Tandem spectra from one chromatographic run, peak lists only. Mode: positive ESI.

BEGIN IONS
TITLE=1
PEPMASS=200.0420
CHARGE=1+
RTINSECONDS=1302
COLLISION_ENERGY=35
74.0971 15
132.9658 13
134.9634 10
135.9998 44
150.9764 32
152.9742 14
154.0104 68
159.0156 54
174.9848 9
176.9512 13
176.9802 37
176.9882 11
177.0263 100
194.9867 52
END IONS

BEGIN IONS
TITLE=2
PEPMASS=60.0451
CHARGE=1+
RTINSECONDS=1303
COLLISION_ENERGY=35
60.0451 100
60.0815 1
END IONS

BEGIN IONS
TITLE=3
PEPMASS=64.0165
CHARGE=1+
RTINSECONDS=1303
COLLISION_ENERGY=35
51.3340 87
57.3936 82
57.7405 81
57.9910 100
59.7109 85
60.3415 82
END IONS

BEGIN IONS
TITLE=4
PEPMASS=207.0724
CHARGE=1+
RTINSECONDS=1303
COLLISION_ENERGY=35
52.8995 17
62.0024 21
70.0470 17
100.0247 31
108.8542 18
118.0351 33
128.9536 20
143.0300 100
161.0408 41
175.2231 19
179.0057 24
198.9712 53
END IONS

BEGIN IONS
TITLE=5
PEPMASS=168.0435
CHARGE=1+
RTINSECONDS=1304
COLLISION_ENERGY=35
84.0119 5
101.0255 3
102.0223 79
120.0327 62
122.0119 32
125.0381 5
127.0173 3
140.0223 14
143.0488 4
144.0310 4
145.0277 100
163.0202 6
163.0383 33
168.0438 9
END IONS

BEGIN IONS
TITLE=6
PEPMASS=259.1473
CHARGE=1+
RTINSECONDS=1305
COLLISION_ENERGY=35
191.9568 12
194.9782 16
209.9679 31
212.9624 16
212.9761 86
212.9886 100
217.1585 16
230.9327 23
230.9632 20
230.9986 27
235.9717 17
235.9920 86
236.0047 71
253.9684 21
END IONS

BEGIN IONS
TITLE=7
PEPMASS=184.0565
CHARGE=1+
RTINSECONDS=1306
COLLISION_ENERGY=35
117.0511 33
118.0351 24
135.0615 29
136.0454 28
136.9961 27
137.9973 100
143.0303 20
155.0067 43
156.0078 97
161.0135 34
161.0406 65
161.0591 17
179.0237 54
179.0514 26
END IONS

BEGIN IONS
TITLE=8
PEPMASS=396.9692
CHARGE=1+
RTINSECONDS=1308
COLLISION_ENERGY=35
56.9499 30
103.1283 32
123.9615 33
131.8331 32
170.0417 34
192.9895 59
211.0000 100
216.0049 90
222.8893 35
234.0153 65
287.1024 37
349.7548 39
370.8741 44
370.8982 88
END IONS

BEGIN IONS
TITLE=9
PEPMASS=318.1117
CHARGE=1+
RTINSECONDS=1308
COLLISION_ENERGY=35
218.0374 9
219.0172 9
230.0328 13
248.0437 52
254.0331 24
268.0488 8
270.0642 19
272.0433 15
272.0800 14
288.0751 15
290.0903 70
295.0960 70
313.1063 100
318.1119 11
END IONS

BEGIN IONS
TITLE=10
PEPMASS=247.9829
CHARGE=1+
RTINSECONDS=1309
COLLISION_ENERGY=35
73.0757 6
74.9944 5
131.9738 6
141.0006 17
154.9981 99
160.0035 7
167.9089 7
173.0083 39
178.0142 100
198.9704 14
198.9882 10
206.9348 26
224.9445 52
226.9859 8
END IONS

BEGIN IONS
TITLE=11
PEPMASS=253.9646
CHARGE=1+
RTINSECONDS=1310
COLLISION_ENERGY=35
57.9277 3
58.0675 3
69.9972 3
72.9538 4
114.8659 3
163.1899 3
165.9833 3
198.1128 3
204.0634 3
212.9383 84
230.9488 100
236.8214 3
248.9467 37
253.9646 11
END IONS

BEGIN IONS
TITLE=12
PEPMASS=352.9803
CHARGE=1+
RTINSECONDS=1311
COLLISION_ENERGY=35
61.9991 15
105.0386 16
192.9896 100
211.0001 56
216.0050 70
234.0027 18
234.0161 64
254.9360 16
270.9142 14
326.8861 35
END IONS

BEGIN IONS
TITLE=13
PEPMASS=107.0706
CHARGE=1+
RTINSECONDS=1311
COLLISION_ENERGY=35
56.0236 85
69.9819 93
72.9361 97
72.9726 96
72.9772 95
77.9679 100
98.0106 94
98.1117 87
END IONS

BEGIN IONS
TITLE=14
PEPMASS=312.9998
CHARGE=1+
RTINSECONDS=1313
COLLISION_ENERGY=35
91.0547 100
134.9989 29
149.0236 22
153.0094 38
158.0148 50
176.0252 65
181.0310 16
199.0415 16
218.8909 27
271.9291 21
286.9061 31
289.9251 20
289.9404 41
304.9164 39
END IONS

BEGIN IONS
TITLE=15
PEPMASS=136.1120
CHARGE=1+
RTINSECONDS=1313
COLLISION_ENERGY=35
121.0887 2
136.1120 100
END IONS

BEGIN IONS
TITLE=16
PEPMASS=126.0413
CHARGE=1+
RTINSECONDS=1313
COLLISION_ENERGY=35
56.0658 13
84.9603 14
85.0514 45
98.1345 12
101.0256 67
102.0223 100
103.0256 78
119.0359 52
120.0326 73
121.0150 100
121.0360 55
126.0420 15
END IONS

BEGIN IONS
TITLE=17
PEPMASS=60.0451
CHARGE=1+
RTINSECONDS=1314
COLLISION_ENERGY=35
60.0451 100
60.0815 1
END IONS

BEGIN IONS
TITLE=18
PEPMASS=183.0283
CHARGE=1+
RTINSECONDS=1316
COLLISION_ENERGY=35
118.9861 3
135.9915 2
135.9997 4
136.9963 76
153.0093 3
154.0101 4
155.0067 100
160.0122 31
178.0227 50
183.0279 3
END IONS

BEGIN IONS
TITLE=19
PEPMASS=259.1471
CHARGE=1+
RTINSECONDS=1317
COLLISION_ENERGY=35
133.1007 11
209.9675 21
212.9760 78
212.9884 100
217.1589 17
219.8657 29
230.9326 17
230.9990 16
235.9707 17
235.9919 59
236.0047 49
248.9428 17
253.9684 19
254.0148 15
END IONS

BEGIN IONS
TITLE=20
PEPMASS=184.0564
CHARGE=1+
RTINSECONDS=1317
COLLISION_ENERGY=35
117.0511 38
118.0350 25
135.0615 33
136.0453 35
136.9962 32
137.9973 99
143.0300 20
143.0484 13
155.0065 39
156.0076 100
161.0133 30
161.0405 60
179.0238 54
179.0513 23
END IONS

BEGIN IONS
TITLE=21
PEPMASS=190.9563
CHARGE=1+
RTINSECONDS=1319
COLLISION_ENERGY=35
117.0741 4
125.0514 4
149.0963 6
190.9563 100
END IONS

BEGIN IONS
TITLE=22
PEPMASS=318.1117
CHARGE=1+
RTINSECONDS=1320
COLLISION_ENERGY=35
219.0163 11
230.0326 11
248.0437 46
254.0329 25
268.0487 12
270.0638 17
272.0437 17
272.0803 13
288.0755 14
290.0904 75
294.9374 9
295.0959 73
313.1064 100
318.1118 13
END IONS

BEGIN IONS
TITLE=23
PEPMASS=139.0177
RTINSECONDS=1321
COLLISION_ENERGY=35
50.0356 14
56.9655 100
97.9917 18
116.0021 33
134.0124 30
END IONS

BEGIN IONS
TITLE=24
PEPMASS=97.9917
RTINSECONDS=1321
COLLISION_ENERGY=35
56.9655 100
END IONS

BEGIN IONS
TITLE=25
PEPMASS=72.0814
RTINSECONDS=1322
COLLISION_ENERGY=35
53.0393 1
55.0550 23
56.0501 1
57.0581 8
72.0814 100
END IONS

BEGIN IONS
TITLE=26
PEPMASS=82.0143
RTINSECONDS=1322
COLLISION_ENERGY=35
56.9655 2
58.9985 2
71.0297 100
77.0090 7
80.0350 25
82.0144 5
END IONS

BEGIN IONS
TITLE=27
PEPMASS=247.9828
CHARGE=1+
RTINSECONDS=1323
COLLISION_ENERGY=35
65.0820 6
67.0469 6
141.0005 6
154.9980 90
160.0037 8
173.0087 29
178.0140 100
198.9707 17
198.9878 7
203.9934 7
206.9336 21
222.0030 5
224.9442 44
242.9554 10
END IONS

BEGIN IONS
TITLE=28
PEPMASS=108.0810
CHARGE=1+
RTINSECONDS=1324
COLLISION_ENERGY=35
78.8777 2
81.0451 3
108.0811 100
END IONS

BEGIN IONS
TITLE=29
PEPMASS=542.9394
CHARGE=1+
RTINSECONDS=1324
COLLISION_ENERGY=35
67.0798 26
69.9683 22
70.0504 24
72.9983 26
73.0273 23
204.0826 33
218.9145 100
240.7257 27
250.9797 39
271.7189 36
273.9994 26
291.9600 34
301.9747 29
END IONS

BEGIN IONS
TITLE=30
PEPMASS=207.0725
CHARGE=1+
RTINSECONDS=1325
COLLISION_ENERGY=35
56.9074 21
72.9846 34
73.0702 33
73.0813 24
118.0352 27
141.9038 23
143.0304 100
159.0890 28
161.0411 31
198.9715 80
END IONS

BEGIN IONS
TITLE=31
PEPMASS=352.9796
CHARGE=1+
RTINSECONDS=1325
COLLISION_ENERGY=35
62.0161 19
73.0833 18
74.0263 19
154.1205 23
182.8092 19
186.1506 20
192.9892 100
211.0001 97
216.0058 91
226.9848 21
234.0161 70
239.0215 42
261.0024 23
326.8867 20
END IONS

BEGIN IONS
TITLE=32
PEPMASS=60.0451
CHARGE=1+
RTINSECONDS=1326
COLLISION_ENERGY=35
60.0451 100
60.0815 1
END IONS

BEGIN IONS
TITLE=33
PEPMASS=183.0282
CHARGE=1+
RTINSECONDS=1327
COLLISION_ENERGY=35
118.9862 3
134.9987 2
135.9998 4
136.9963 75
153.0091 2
154.0103 5
155.0068 100
160.0122 28
178.0228 49
END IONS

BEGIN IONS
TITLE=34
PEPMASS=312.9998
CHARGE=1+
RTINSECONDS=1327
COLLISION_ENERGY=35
91.0547 100
134.9991 20
149.0235 41
153.0095 28
158.0146 52
176.0255 64
181.0305 25
199.0416 23
272.0134 11
286.9057 28
289.9403 32
301.8424 11
304.9166 30
307.9381 14
END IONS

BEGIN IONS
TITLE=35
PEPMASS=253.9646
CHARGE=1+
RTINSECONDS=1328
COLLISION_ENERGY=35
69.9649 3
105.1084 3
164.9073 3
212.9384 92
226.9590 4
230.9490 100
248.9467 35
253.9650 12
END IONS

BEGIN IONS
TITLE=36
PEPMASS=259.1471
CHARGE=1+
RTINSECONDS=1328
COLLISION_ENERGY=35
191.9568 17
194.9780 22
209.9675 25
212.9762 91
212.9886 100
217.1591 17
230.9325 18
230.9637 21
230.9991 22
231.1742 18
235.9920 76
236.0045 54
248.9429 16
253.9799 23
END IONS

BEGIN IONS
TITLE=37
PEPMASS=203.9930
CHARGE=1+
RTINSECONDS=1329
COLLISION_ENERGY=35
114.9794 3
132.9635 3
135.0877 2
136.9497 4
136.9876 7
154.9981 100
160.0036 6
173.0087 30
178.0142 64
180.9095 5
180.9922 4
196.0256 5
198.9196 3
198.9880 4
END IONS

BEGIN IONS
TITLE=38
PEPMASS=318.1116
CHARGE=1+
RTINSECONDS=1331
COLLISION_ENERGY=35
215.0669 12
215.0802 9
219.0172 9
230.0331 13
248.0438 43
254.0333 22
270.0642 19
272.0439 16
272.0798 16
288.0747 15
290.0903 66
295.0959 67
313.1064 100
318.1121 9
END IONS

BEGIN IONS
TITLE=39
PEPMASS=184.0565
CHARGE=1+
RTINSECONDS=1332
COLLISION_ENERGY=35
117.0511 37
118.0350 27
135.0614 28
136.0455 26
136.9963 33
137.9973 86
155.0068 40
156.0078 100
161.0132 24
161.0406 46
161.0592 15
178.0228 15
179.0238 53
179.0511 15
END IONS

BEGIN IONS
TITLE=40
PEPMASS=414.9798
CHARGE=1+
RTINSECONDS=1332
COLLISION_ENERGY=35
51.9255 25
64.8863 26
89.0421 27
118.0207 27
119.0857 100
216.0053 24
226.8287 26
226.9887 31
233.9717 27
234.2767 25
251.9809 93
344.8835 40
360.2289 28
389.9328 27
END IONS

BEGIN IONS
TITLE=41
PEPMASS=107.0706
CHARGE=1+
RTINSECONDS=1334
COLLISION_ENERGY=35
57.4636 100
61.9970 90
67.2044 98
70.0785 100
74.6515 93
76.5266 95
89.7351 86
93.6253 89
100.9766 99
END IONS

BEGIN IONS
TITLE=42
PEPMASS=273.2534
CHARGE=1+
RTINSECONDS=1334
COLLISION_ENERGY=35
76.0179 33
86.9189 35
158.8801 39
177.8353 37
208.9674 67
218.7634 100
267.9583 63
268.9469 52
END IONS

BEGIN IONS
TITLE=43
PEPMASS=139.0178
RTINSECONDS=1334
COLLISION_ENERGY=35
56.9656 100
97.9918 20
116.0021 32
134.0125 27
END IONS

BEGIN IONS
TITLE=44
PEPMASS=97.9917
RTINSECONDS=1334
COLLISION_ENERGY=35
56.9656 100
END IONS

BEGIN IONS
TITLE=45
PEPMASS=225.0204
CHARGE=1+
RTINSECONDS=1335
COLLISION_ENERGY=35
96.0812 20
134.9989 58
139.1231 4
153.0094 63
158.0149 75
176.0254 100
179.0053 7
181.0309 7
198.9707 4
199.0416 9
201.9630 4
202.0216 4
208.1808 14
218.9690 5
END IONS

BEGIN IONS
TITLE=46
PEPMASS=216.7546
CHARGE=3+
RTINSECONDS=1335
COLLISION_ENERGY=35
95.0495 32
96.0529 35
105.0450 21
142.9963 85
143.9997 100
155.0702 49
160.0227 72
161.0262 84
173.0810 40
193.9904 63
212.0008 39
215.0163 86
235.0166 19
252.9783 18
END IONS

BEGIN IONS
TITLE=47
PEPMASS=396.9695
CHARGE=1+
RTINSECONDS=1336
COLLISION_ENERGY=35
70.0379 15
70.0403 16
73.0140 16
192.9896 34
211.0001 29
215.8133 29
215.8259 100
216.0056 34
234.0154 34
244.7827 20
272.0071 18
301.9970 27
353.7617 17
370.8983 44
END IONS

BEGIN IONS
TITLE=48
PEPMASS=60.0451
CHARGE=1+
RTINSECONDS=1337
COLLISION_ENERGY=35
60.0451 100
60.0815 1
END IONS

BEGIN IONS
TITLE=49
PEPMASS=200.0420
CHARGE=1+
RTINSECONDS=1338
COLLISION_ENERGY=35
134.9990 13
135.9999 54
150.9764 41
152.9741 19
153.0094 21
154.0103 91
159.0158 45
168.9873 18
176.0254 14
176.9803 51
176.9890 22
177.0182 17
177.0262 100
194.9867 65
END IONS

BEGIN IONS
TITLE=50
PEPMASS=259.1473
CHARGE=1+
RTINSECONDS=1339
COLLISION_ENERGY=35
189.1635 13
193.8793 10
194.9777 12
209.9677 13
212.9764 98
212.9888 100
217.9819 11
230.9326 13
230.9868 13
230.9997 12
231.1743 11
235.9923 72
236.0049 54
253.9680 18
END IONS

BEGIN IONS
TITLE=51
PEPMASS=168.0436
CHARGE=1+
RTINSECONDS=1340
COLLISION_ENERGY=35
84.0120 5
100.0248 5
101.0256 3
102.0223 80
120.0327 68
122.0119 30
125.0379 5
140.0037 3
140.0222 13
143.0485 4
145.0277 100
163.0201 9
163.0382 35
168.0435 10
END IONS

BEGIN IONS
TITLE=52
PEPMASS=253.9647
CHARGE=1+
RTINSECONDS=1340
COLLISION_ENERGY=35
109.9961 3
128.9984 3
142.1743 3
152.9504 3
212.9382 100
226.9577 3
230.9486 93
248.9464 41
253.9647 15
END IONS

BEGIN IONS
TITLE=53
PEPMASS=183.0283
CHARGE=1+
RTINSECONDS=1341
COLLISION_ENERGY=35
118.9861 3
134.9988 2
135.9998 4
136.9964 83
153.0093 3
154.0101 5
155.0068 100
160.0123 33
178.0228 51
END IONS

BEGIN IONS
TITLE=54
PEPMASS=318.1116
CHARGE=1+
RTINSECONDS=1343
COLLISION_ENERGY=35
219.0172 9
230.0334 11
248.0437 40
254.0332 22
268.0489 10
270.0644 20
272.0436 15
272.0799 16
288.0750 18
290.0905 72
294.9373 9
295.0960 76
313.1065 100
318.1120 9
END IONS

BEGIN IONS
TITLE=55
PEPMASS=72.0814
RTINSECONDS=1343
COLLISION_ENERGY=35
53.0394 1
55.0550 24
56.0503 1
57.0581 7
72.0815 100
END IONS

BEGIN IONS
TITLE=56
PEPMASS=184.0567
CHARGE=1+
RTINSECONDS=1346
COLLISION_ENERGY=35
117.0510 44
118.0350 25
135.0615 45
136.0455 31
136.9963 37
137.9974 100
143.0301 24
143.0481 15
155.0068 46
156.0078 94
161.0135 40
161.0406 74
179.0238 57
179.0514 25
END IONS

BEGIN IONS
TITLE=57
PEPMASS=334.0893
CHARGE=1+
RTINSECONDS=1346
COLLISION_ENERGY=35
73.0860 4
159.1749 5
268.7694 6
270.0478 7
273.1550 5
286.0416 10
288.0576 100
304.0526 8
306.0684 75
311.0740 7
312.2038 5
END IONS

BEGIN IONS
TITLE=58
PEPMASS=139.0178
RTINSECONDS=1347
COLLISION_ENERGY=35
56.8906 15
56.9655 100
65.8849 13
97.9918 29
102.9530 13
116.0024 18
134.0126 39
END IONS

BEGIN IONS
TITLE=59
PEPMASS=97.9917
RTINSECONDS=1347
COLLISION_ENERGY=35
56.9656 100
END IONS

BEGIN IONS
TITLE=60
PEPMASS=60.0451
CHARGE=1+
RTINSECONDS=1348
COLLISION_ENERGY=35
60.0451 100
60.0816 1
END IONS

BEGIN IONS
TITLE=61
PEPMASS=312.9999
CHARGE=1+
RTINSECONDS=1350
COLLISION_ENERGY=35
91.0547 100
134.9992 21
149.0237 47
153.0094 17
158.0150 55
176.0255 73
181.0314 15
199.0412 22
219.2629 16
219.2752 32
286.9060 31
289.9402 43
304.9159 26
307.9381 14
END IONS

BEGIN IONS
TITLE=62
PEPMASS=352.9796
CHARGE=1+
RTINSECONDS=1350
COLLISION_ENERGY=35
101.0155 17
150.0568 15
151.9199 17
192.9895 97
210.9998 100
216.0055 93
234.0161 62
238.9507 17
239.0209 39
267.1661 16
307.0421 17
308.8890 19
326.8852 25
346.2784 18
END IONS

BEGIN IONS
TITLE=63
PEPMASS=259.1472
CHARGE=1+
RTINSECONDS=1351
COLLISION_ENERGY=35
72.9905 13
194.9780 23
209.9679 26
212.9761 97
212.9884 100
217.1582 26
230.9328 20
230.9989 16
235.9715 21
235.9920 73
236.0047 49
253.9676 21
254.0149 21
254.9670 12
END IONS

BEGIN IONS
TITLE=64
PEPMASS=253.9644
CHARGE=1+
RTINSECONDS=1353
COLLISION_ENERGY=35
72.9197 4
72.9531 3
74.9001 3
91.1202 3
100.9837 3
124.8766 3
179.0953 3
212.9382 100
215.1459 6
215.1583 24
230.9488 93
248.9462 25
253.9648 10
END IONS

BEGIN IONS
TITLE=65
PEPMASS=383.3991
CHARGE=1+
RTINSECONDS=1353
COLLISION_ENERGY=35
107.9421 22
109.0644 26
218.7466 100
248.9460 26
266.9580 50
267.9578 25
282.9349 22
289.8316 25
290.9247 47
308.9343 40
312.9099 25
333.4086 25
END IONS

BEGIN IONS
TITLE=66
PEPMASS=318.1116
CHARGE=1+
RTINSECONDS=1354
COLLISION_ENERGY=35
218.0427 11
219.0173 10
230.0332 11
248.0437 49
254.0331 27
270.0638 18
272.0433 15
272.0796 16
288.0748 14
290.0904 82
294.9354 12
295.0958 69
313.1064 100
318.1122 11
END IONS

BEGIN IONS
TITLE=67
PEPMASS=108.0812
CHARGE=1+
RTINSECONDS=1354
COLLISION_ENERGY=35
51.6321 3
55.9887 3
56.7786 3
57.6280 2
59.7257 3
108.0811 100
END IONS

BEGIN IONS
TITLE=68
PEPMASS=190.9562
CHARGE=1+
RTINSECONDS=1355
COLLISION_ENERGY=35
54.0156 3
67.0812 4
110.9277 4
117.0743 5
145.1717 4
190.9563 100
END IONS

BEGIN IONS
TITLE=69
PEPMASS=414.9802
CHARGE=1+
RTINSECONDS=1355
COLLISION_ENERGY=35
58.0538 28
72.8946 29
119.0856 99
147.9842 29
166.9430 30
220.2345 39
220.2455 100
251.9804 97
309.7689 31
344.8838 44
END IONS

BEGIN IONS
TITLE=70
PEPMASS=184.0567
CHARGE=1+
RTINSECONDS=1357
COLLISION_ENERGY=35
117.0512 34
118.0351 24
135.0616 22
136.0455 24
136.9964 34
137.9974 83
143.0302 19
155.0067 42
156.0077 100
161.0133 28
161.0407 57
161.0590 13
179.0238 49
179.0510 20
END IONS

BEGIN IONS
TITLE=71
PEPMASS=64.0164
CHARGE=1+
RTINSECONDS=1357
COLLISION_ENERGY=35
50.1965 100
51.0951 95
END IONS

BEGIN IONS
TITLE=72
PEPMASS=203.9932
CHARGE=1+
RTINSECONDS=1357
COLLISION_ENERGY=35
59.9972 2
136.9876 6
154.9981 100
160.0037 4
162.9295 3
173.0087 32
178.0140 64
180.9087 2
180.9774 3
180.9921 3
196.0250 5
198.9879 5
199.0041 3
201.0298 2
END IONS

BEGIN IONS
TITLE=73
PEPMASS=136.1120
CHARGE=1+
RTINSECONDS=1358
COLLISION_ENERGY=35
121.0888 1
136.1121 100
END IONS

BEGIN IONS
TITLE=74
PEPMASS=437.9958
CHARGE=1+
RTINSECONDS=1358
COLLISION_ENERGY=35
69.9176 20
73.0239 27
73.0284 21
73.0306 23
73.0513 29
73.0537 24
124.1506 21
220.2362 73
274.9590 100
END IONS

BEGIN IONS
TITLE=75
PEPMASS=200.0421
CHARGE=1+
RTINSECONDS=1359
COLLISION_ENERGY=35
132.9658 12
135.9996 53
150.9763 36
152.9733 24
153.0096 15
154.0102 77
158.9781 14
159.0161 49
176.0255 13
176.9800 52
176.9883 16
177.0262 100
194.9868 59
200.0424 15
END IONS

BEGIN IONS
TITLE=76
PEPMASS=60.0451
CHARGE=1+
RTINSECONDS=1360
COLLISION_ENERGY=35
60.0451 100
60.0815 1
END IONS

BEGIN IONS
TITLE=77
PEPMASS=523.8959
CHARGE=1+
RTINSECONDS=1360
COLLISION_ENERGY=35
142.1308 7
214.2636 100
272.9623 26
301.9743 14
303.2488 8
373.9579 8
END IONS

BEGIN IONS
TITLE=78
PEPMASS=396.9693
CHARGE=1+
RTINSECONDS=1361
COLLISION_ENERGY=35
54.9898 14
70.0609 14
73.0919 14
103.9360 14
117.8958 12
192.9896 38
211.0005 26
215.7585 100
216.0058 44
234.0160 17
243.2275 14
334.8824 15
357.1990 15
END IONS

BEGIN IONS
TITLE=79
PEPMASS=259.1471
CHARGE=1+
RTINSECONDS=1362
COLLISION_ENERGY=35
194.9781 17
209.9680 27
212.9763 48
212.9888 100
217.9938 12
230.9326 16
230.9637 9
230.9993 15
235.9706 11
235.9923 52
236.0049 49
248.9438 10
253.9685 13
253.9814 12
END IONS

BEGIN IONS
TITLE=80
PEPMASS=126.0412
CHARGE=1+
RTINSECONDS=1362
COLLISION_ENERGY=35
56.0335 16
60.0053 15
66.9524 14
84.9600 15
85.0514 37
101.0255 48
102.0223 98
103.0193 15
103.0255 85
119.0359 49
120.0145 16
120.0325 78
121.0151 100
121.0360 57
END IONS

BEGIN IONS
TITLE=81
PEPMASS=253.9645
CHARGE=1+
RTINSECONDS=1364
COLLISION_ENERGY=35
62.0167 3
62.9643 3
67.0758 4
72.9352 4
212.9383 94
230.9488 100
248.9467 42
253.9647 11
END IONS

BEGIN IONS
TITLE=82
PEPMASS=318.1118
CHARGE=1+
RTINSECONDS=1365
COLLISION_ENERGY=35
219.0175 9
230.0332 10
248.0435 45
254.0330 23
268.0490 9
270.0643 18
272.0441 14
272.0797 15
288.0747 16
290.0902 74
294.9374 8
295.0956 71
313.1063 100
318.1124 10
END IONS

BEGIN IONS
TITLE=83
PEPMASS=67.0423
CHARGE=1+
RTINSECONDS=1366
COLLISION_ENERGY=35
56.2000 100
64.6055 85
END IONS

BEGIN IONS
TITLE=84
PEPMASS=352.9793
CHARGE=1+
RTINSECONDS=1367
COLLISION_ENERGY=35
72.9234 14
73.0421 14
77.9506 16
171.0880 15
192.9895 100
211.0000 88
216.0055 75
220.9139 33
220.9256 30
234.0153 79
239.0214 36
302.3548 17
303.1336 17
326.8851 33
END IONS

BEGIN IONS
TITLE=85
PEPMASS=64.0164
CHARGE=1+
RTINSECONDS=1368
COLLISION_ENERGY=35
51.4662 100
56.7868 97
60.1108 94
END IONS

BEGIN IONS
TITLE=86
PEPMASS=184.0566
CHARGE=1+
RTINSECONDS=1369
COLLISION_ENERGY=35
117.0511 41
118.0350 37
135.0614 43
136.0455 30
136.9964 38
137.9973 100
143.0299 24
155.0068 34
156.0077 99
161.0129 45
161.0406 67
161.0588 17
179.0238 56
179.0508 19
END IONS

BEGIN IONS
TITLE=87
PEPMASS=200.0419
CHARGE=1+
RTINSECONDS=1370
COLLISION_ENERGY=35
74.0970 11
132.9659 15
135.9918 10
135.9997 49
150.9765 47
153.0094 23
154.0101 60
159.0156 53
168.9867 10
176.0249 10
176.9801 40
176.9884 12
177.0262 100
194.9867 50
END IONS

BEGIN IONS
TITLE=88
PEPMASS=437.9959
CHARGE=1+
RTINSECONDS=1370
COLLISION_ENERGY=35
87.0477 7
104.0811 6
110.8852 6
115.9643 6
118.8738 7
122.8783 7
150.1804 7
214.0304 100
265.8836 7
274.9594 51
274.9958 9
301.9736 13
421.0295 7
428.2448 7
END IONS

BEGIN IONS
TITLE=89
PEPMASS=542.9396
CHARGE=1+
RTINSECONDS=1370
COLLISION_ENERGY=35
96.9293 58
124.0402 71
129.0237 47
153.0860 65
227.0040 79
250.9793 100
269.8760 63
317.1696 53
378.4387 55
395.2569 54
415.0704 52
417.6895 52
462.1859 61
END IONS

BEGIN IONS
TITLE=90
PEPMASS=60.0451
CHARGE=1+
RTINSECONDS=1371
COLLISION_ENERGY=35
60.0451 100
60.0815 1
END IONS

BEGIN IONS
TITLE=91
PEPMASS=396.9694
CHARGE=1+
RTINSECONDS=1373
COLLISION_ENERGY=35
70.0186 9
86.9759 9
192.9896 23
211.0005 17
214.8531 100
216.0055 39
228.1788 10
234.0160 26
251.0784 10
274.9605 10
326.8868 17
365.3764 11
370.8732 14
370.8985 21
END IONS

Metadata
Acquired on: Q Exactive
Latitude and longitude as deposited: 48.15 N, 123.01 W
Material: marine particulate matter on filter
Treatment: 13C7,15N-labelled homarine
Setting: Puget Sound seawater, 8 m depth, summer
Method: HILIC positive mode DDA
Time: 48 hours
Dose: 90 nM
Project: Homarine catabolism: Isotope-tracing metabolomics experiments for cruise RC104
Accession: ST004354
